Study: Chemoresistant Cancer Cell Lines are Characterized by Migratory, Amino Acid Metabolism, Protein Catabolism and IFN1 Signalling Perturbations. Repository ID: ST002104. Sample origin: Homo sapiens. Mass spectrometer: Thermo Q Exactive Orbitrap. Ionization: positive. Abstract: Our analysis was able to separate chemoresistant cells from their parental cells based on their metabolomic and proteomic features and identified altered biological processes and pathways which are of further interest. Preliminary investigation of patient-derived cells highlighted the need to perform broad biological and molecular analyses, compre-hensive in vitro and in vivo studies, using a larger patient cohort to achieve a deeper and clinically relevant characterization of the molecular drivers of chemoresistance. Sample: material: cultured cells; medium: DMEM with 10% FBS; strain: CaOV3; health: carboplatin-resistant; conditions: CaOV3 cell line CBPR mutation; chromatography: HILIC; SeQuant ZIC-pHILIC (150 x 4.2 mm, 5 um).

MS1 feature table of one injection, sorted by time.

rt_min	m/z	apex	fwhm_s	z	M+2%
11.91	654.9813	2.5e6	19	-	-
11.91	508.9974	1.4e6	19	-	-
11.91	361.9735	1.1e6	16	-	-
11.91	822.9428	9.7e5	20	-	-
11.93	358.9680	5.0e6	24	1	-
11.93	424.9394	3.1e6	26	-	-
11.93	632.9230	2.8e6	26	1	-
11.93	465.0328	2.0e6	23	-	-
11.93	198.0893	1.4e6	23	-	-
11.93	800.8848	1.4e6	21	-	-
11.94	275.0115	2.4e6	24	-	-
11.94	527.1096	1.6e6	17	-	-
11.94	505.1273	1.3e6	16	-	-
11.94	143.0817	1.3e6	12	-	-
11.94	570.9249	1.3e6	30	-	-
11.94	549.0172	1.1e6	15	-	-
11.94	452.9047	9.4e5	14	-	-
11.94	633.0721	8.6e5	12	-	-
11.96	402.9578	4.6e6	27	1	-
11.96	487.0156	3.8e6	22	-	-
11.96	571.0714	1.8e6	16	1	-
11.96	654.9041	1.4e6	21	-	-
11.96	593.0544	1.3e6	17	-	-
11.96	477.3316	1.0e6	31	-	-
11.97	548.9415	4.3e6	29	-	-
11.97	118.1028	3.6e6	5	-	-
11.97	570.9979	2.6e6	18	-	-
11.97	232.0557	2.6e6	26	-	-
11.97	118.1176	1.2e6	4	-	-
11.97	254.0071	1.1e6	25	-	-
11.97	761.0165	1.0e6	15	-	-
11.97	118.0668	9.8e5	5	-	-
12.00	549.0909	2.2e6	18	-	-
12.02	443.0253	2.0e6	20	-	-
12.02	687.9995	1.6e6	14	-	-
12.03	542.0937	9.8e5	7	-	-
12.03	359.9979	8.8e5	27	-	-
12.05	520.0370	3.2e6	12	-	-
12.05	414.0727	2.4e6	12	-	-
12.05	563.9997	1.3e6	10	-	-
12.05	710.0572	8.6e5	9	-	-
12.06	118.0534	4.5e6	9	-	-
12.06	296.0793	2.0e6	10	-	-
12.06	118.1175	2.0e6	6	-	-
12.06	344.2547	1.7e6	15	-	-
12.08	119.0837	4.6e6	13	-	-
12.08	436.0547	4.4e6	9	1	-
12.08	352.0718	4.3e6	9	-	-
12.08	604.0205	2.8e6	10	-	-
12.08	458.0365	2.7e6	12	-	-
12.08	221.0349	2.0e6	14	-	-
12.08	508.9221	1.5e6	25	-	-
12.08	447.0678	1.3e6	10	-	-
12.08	570.4222	1.3e6	11	-	-
12.08	520.1123	1.2e6	10	-	-
12.08	542.0190	1.2e6	14	-	-
12.08	498.0267	9.3e5	10	-	-
12.08	469.0760	8.9e5	10	-	-
12.08	118.7375	8.8e5	14	-	-
12.08	855.9626	8.6e5	12	-	-
12.09	301.1112	3.3e6	11	-	-
12.09	392.0646	3.2e6	10	-	-
12.09	156.1020	2.2e6	18	-	-
12.09	140.0684	1.9e6	13	-	-
12.09	626.0007	1.0e6	10	-	-
12.09	223.0329	8.6e5	14	-	-
12.11	159.1130	4.0e6	13	-	-
12.11	182.0484	2.3e6	35	-	-
12.11	407.0758	2.3e6	12	-	-
12.11	771.9813	1.4e6	12	-	-
12.11	703.4987	9.7e5	63	-	-
12.11	235.0924	9.4e5	16	-	-
12.11	659.0221	8.9e5	6	-	-
12.11	491.1330	8.9e5	7	-	-
12.11	155.0429	8.6e5	13	-	-
12.12	118.1209	3.7e6	12	-	-
12.12	207.0192	3.1e6	16	-	-
12.12	330.0148	2.7e6	14	-	-
12.12	413.9970	2.3e6	14	-	-
12.12	491.0576	1.7e6	11	-	-
12.12	209.0174	1.4e6	19	-	-
12.12	341.1036	1.3e6	11	-	-
12.12	318.0611	1.2e6	11	-	-
12.12	385.0934	1.1e6	11	-	-
12.12	298.0773	9.3e5	10	-	-
12.12	339.1763	8.8e5	12	-	-
12.14	497.9800	3.3e6	18	-	-
12.14	118.0672	1.8e6	9	-	-
12.14	118.1074	1.3e6	4	-	-
12.14	917.8899	1.0e6	10	-	-
12.14	743.0041	9.6e5	9	-	-
12.15	479.9428	2.8e6	13	-	-
12.15	637.0403	2.1e6	9	-	-
12.15	833.9073	1.6e6	11	-	-
12.15	541.9436	1.5e6	13	-	-
12.15	553.0600	1.3e6	11	-	-
12.15	246.0312	1.3e6	33	-	-
12.15	721.0220	1.1e6	7	-	-
12.15	709.9067	9.0e5	7	-	-
12.17	581.9621	5.0e6	15	1	-
12.17	189.1236	3.5e6	14	-	-
12.17	519.9644	2.0e6	12	-	-
12.17	352.1713	1.8e6	12	-	-
12.17	118.0504	1.7e6	6	-	-
12.17	771.9071	1.7e6	11	-	-
12.17	133.0610	1.6e6	11	-	-
12.17	457.9616	1.5e6	14	-	-
12.17	131.0816	1.1e6	18	-	-
12.18	118.0719	4.0e6	6	-	-
12.18	329.1742	2.9e6	17	-	-
12.18	665.9442	2.8e6	14	-	-
12.18	855.8883	1.5e6	10	-	-
12.18	258.0778	1.3e6	14	-	-
12.18	939.8693	8.6e5	12	-	-
12.20	242.1151	2.7e6	14	-	-
12.20	603.9445	2.7e6	13	-	-
12.20	413.9715	2.5e6	14	-	-
12.20	687.9241	1.8e6	14	-	-
12.20	464.3351	1.2e6	9	-	-
12.21	118.1023	3.1e6	6	-	-
12.21	749.9264	2.4e6	14	-	-
12.21	118.0687	1.1e6	4	-	-
12.23	145.0026	8.9e5	6	-	-
12.23	203.0535	8.9e5	10	-	-
12.26	196.8844	8.7e5	16	-	-
12.27	128.9618	1.7e6	9	-	-
12.27	144.9703	1.6e6	12	-	-
12.27	152.0709	1.2e6	9	-	-
12.27	173.1368	1.1e6	15	-	-
12.29	144.1020	3.4e6	11	-	-
12.29	703.4973	1.0e6	10	-	-
12.29	477.3316	9.3e5	17	-	-
12.29	504.7097	8.8e5	8	-	-
12.30	194.1179	2.4e6	33	-	-
12.30	325.8485	1.3e6	32	-	-
12.30	156.9851	1.2e6	40	-	-
12.32	116.0368	4.5e6	5	-	-
12.32	116.0867	4.2e6	3	-	-
12.32	128.9633	1.6e6	9	-	-
12.34	552.9989	9.9e5	5	-	-
12.34	238.9146	8.8e5	15	-	-
12.35	116.1022	5.4e6	12	-	-
12.35	201.5760	2.0e6	15	-	-
12.35	116.0927	9.9e5	7	-	-
12.37	229.1548	2.8e6	18	-	-
12.37	307.9518	2.5e6	13	-	-
12.37	306.0174	9.2e5	11	-	-
12.38	663.9276	2.6e6	14	-	-
12.38	685.9089	1.9e6	12	-	-
12.38	583.8918	1.0e6	7	-	-
12.38	121.0813	9.3e5	14	-	-
12.40	349.9809	4.0e6	14	-	-
12.40	157.0974	2.6e6	14	-	-
12.40	477.9274	2.3e6	15	-	-
12.40	116.7052	1.7e6	9	-	-
12.40	115.4407	1.7e6	7	-	-
12.40	244.0166	1.5e6	14	-	-
12.40	455.9457	1.1e6	12	-	-
12.41	327.1587	3.8e6	14	-	-
12.41	411.9814	2.1e6	12	-	-
12.41	517.9477	1.9e6	9	-	-
12.41	690.3774	1.2e6	5	-	-
12.41	641.9436	1.1e6	13	-	-
12.41	296.9013	8.9e5	9	-	-
12.43	371.9629	5.0e6	14	-	-
12.43	160.0345	4.1e6	11	-	-
12.43	495.9642	3.3e6	13	-	-
12.43	342.2387	3.1e6	12	-	-
12.43	327.9992	3.1e6	14	-	-
12.43	747.9093	2.9e6	13	-	-
12.43	601.9278	2.1e6	13	-	-
12.43	831.8895	2.0e6	12	-	-
12.43	732.3693	1.3e6	13	-	-
12.43	915.8743	1.0e6	11	-	-
12.44	579.9464	4.7e6	12	1	-
12.44	411.9553	2.5e6	9	-	-
12.44	205.0035	1.9e6	17	-	-
12.44	769.8902	1.8e6	11	-	-
12.44	853.8718	1.7e6	14	-	-
12.44	539.9282	1.4e6	14	-	-
12.44	725.9267	1.2e6	11	-	-
12.44	232.1375	9.3e5	12	-	-
12.44	398.8843	9.2e5	14	-	-
12.44	207.0015	9.1e5	11	-	-
12.44	809.9094	9.1e5	15	-	-
12.46	305.9913	4.8e6	13	-	-
12.46	557.9639	2.8e6	13	-	-
12.46	309.9498	1.8e6	14	-	-
12.47	433.9636	2.3e6	14	-	-
12.47	648.3874	1.5e6	14	-	-
12.47	106.0865	9.4e5	29	-	-
12.49	198.0891	1.7e6	8	-	-
12.49	590.8563	1.2e6	14	-	-
12.50	362.2415	5.1e6	17	-	-
12.50	116.1043	4.3e6	7	-	-
12.50	116.0928	1.3e6	9	-	-
12.50	885.7964	1.1e6	15	-	-
12.52	128.9709	2.0e6	13	-	-
12.52	128.9913	1.0e6	35	-	-
12.53	1052.7573	3.2e6	14	-	-
